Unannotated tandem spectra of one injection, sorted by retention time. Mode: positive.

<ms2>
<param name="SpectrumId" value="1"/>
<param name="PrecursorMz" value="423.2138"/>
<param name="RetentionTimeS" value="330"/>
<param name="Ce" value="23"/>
<m_z>51.906 70.894 89.059 266.297 351.978 423.214</m_z>
<abundance>3 3 4 3 3 100</abundance>
</ms2>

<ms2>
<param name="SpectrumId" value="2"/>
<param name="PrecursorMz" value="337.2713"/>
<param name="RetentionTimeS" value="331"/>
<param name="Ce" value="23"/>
<m_z>94.111 226.826 307.278 337.272</m_z>
<abundance>3 2 3 100</abundance>
</ms2>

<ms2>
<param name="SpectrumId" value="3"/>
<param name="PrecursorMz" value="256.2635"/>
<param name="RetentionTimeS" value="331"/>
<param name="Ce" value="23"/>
<m_z>256.263</m_z>
<abundance>100</abundance>
</ms2>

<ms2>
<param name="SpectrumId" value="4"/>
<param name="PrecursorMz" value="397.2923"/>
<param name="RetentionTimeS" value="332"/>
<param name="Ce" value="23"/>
<m_z>54.031 56.976 57.070 59.939 81.070 127.112 134.117 151.065 155.143 198.959 380.353</m_z>
<abundance>43 39 63 43 100 83 93 40 60 41 46</abundance>
</ms2>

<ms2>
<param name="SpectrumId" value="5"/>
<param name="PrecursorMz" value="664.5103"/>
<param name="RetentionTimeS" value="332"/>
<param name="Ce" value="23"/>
<m_z>173.154 184.073 198.962 341.367 351.890 620.564</m_z>
<abundance>23 100 8 8 10 9</abundance>
</ms2>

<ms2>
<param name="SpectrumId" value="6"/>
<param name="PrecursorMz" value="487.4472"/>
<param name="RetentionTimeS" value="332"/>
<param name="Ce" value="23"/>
<m_z>91.982 94.074 125.164 295.988</m_z>
<abundance>100 96 96 88</abundance>
</ms2>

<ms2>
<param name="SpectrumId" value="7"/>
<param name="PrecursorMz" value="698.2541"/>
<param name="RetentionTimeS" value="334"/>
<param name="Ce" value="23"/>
<m_z>109.940 125.851 176.897 184.073 193.201 221.085 295.104 296.105 311.294 369.124 466.912</m_z>
<abundance>63 64 60 96 70 100 62 88 97 79 62</abundance>
</ms2>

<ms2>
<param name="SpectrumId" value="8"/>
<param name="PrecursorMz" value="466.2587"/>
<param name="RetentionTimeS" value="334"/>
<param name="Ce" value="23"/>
<m_z>61.701 70.077 100.300 174.426 178.290 200.357 220.094</m_z>
<abundance>73 66 79 68 62 62 100</abundance>
</ms2>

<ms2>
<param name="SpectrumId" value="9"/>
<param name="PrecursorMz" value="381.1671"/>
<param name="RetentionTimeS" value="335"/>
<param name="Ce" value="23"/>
<m_z>82.901 91.065 381.167</m_z>
<abundance>2 2 100</abundance>
</ms2>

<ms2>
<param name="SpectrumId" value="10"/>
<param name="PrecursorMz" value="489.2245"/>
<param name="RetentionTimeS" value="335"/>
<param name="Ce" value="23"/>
<m_z>80.948 139.081 280.950 299.692 312.948 377.189 418.996 433.251 489.225</m_z>
<abundance>4 3 3 3 3 3 4 9 100</abundance>
</ms2>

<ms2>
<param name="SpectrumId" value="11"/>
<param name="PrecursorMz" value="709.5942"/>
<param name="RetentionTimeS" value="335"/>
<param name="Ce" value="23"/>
<m_z>184.073 383.726 425.039 587.931 641.404</m_z>
<abundance>100 14 16 13 97</abundance>
</ms2>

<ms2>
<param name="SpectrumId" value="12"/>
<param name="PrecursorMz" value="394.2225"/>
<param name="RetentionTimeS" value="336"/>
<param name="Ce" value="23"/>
<m_z>66.006 83.024 209.117 222.925 351.766</m_z>
<abundance>78 77 100 77 81</abundance>
</ms2>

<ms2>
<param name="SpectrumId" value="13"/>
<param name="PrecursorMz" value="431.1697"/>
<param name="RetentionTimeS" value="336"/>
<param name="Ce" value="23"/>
<m_z>90.881 90.977 98.043 265.798 301.212 319.880 337.167 343.015 361.027 431.168</m_z>
<abundance>6 100 5 5 58 7 6 8 24 58</abundance>
</ms2>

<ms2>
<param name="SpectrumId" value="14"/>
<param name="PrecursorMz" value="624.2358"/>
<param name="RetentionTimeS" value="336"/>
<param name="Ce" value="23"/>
<m_z>76.889 184.074 221.085 238.256 239.095 242.997 247.736 280.248 295.104 369.122</m_z>
<abundance>56 100 95 53 94 46 55 56 79 58</abundance>
</ms2>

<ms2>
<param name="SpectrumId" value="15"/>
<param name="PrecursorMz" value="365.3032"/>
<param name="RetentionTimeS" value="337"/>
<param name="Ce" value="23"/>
<m_z>144.076 365.302</m_z>
<abundance>1 100</abundance>
</ms2>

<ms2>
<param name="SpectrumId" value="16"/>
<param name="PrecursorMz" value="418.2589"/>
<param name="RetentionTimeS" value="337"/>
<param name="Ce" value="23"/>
<m_z>57.556 67.949 79.905 103.729 121.763 172.316 173.417 390.624</m_z>
<abundance>83 72 84 72 83 85 100 80</abundance>
</ms2>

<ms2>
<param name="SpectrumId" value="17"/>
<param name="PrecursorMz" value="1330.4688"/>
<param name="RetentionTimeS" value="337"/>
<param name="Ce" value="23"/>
<m_z>272.233 296.234 424.887 492.476 515.887 817.931</m_z>
<abundance>100 73 82 91 81 84</abundance>
</ms2>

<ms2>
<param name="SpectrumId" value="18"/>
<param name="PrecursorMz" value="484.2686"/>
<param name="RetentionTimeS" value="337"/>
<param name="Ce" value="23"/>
<m_z>59.073 82.908 84.096 89.060 121.893 133.086 177.113 272.338 428.289 467.359</m_z>
<abundance>74 77 85 71 81 89 82 72 93 100</abundance>
</ms2>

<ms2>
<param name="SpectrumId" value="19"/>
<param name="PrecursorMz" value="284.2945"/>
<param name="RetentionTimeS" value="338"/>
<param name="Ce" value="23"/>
<m_z>284.295</m_z>
<abundance>100</abundance>
</ms2>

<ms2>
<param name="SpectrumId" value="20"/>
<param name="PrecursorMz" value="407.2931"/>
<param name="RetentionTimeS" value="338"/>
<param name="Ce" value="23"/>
<m_z>92.900 96.970 100.096 118.062 132.036 191.988 222.026 239.883 273.853 295.226 407.294</m_z>
<abundance>1 1 1 1 1 1 1 1 1 1 100</abundance>
</ms2>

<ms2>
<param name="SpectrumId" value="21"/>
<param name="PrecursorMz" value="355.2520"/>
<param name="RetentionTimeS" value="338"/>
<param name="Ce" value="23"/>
<m_z>71.048 73.047 89.010 91.057 121.153 137.849 201.809 221.941 232.108 232.184 285.010 295.194 313.205 313.374 326.973 331.215</m_z>
<abundance>10 36 10 29 10 10 12 12 10 11 60 61 100 11 11 15</abundance>
</ms2>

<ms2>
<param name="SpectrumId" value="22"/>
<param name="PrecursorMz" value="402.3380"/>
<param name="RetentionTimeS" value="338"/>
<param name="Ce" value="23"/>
<m_z>79.994 114.978 377.201</m_z>
<abundance>99 100 92</abundance>
</ms2>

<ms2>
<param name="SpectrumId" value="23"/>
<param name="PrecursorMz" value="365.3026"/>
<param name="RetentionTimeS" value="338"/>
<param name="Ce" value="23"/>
<m_z>60.971 107.998 176.174 220.886 275.218 336.049</m_z>
<abundance>79 98 76 100 86 90</abundance>
</ms2>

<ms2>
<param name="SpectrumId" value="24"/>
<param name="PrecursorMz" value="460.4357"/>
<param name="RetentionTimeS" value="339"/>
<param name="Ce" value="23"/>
<m_z>51.041 103.933 123.976 151.035 171.837 180.783 371.368 393.830</m_z>
<abundance>100 87 86 78 75 86 87 85</abundance>
</ms2>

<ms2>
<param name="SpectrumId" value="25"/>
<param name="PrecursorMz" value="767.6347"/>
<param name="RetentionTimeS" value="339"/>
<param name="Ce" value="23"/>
<m_z>117.091 175.133 184.074 191.137 233.175 244.940 441.500 456.901 462.339 483.353 488.015 568.133 627.167 744.884 752.593</m_z>
<abundance>53 40 100 19 40 19 17 18 17 70 18 20 19 20 19</abundance>
</ms2>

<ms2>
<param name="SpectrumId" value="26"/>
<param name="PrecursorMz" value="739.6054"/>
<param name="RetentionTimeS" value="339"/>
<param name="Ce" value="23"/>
<m_z>130.936 155.090 184.074 337.165 585.821</m_z>
<abundance>43 44 100 46 46</abundance>
</ms2>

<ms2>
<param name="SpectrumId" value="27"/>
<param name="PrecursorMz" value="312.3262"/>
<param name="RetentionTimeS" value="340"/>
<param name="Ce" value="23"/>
<m_z>312.326</m_z>
<abundance>100</abundance>
</ms2>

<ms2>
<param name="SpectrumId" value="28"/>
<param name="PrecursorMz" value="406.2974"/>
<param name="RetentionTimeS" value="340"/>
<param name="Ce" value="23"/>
<m_z>137.128 327.867 350.394 406.298</m_z>
<abundance>4 3 3 100</abundance>
</ms2>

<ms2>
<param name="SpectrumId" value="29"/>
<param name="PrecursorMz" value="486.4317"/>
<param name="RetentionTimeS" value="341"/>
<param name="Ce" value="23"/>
<m_z>73.954 127.969 340.953 423.953 428.280 434.267</m_z>
<abundance>90 95 100 90 93 82</abundance>
</ms2>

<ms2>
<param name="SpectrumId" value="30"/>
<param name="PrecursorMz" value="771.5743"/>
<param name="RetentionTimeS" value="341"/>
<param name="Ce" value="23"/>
<m_z>126.016 134.843 134.850 184.073 588.467 703.370 712.462</m_z>
<abundance>11 10 11 100 22 14 39</abundance>
</ms2>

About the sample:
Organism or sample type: Homo sapiens
Acquired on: Thermo Orbitrap Exploris 240
Material: cultured fibroblast cells
Time: 48 hours post infection
Treatment: mock infection
Strain: HFF-hTERT fibroblasts
Sample: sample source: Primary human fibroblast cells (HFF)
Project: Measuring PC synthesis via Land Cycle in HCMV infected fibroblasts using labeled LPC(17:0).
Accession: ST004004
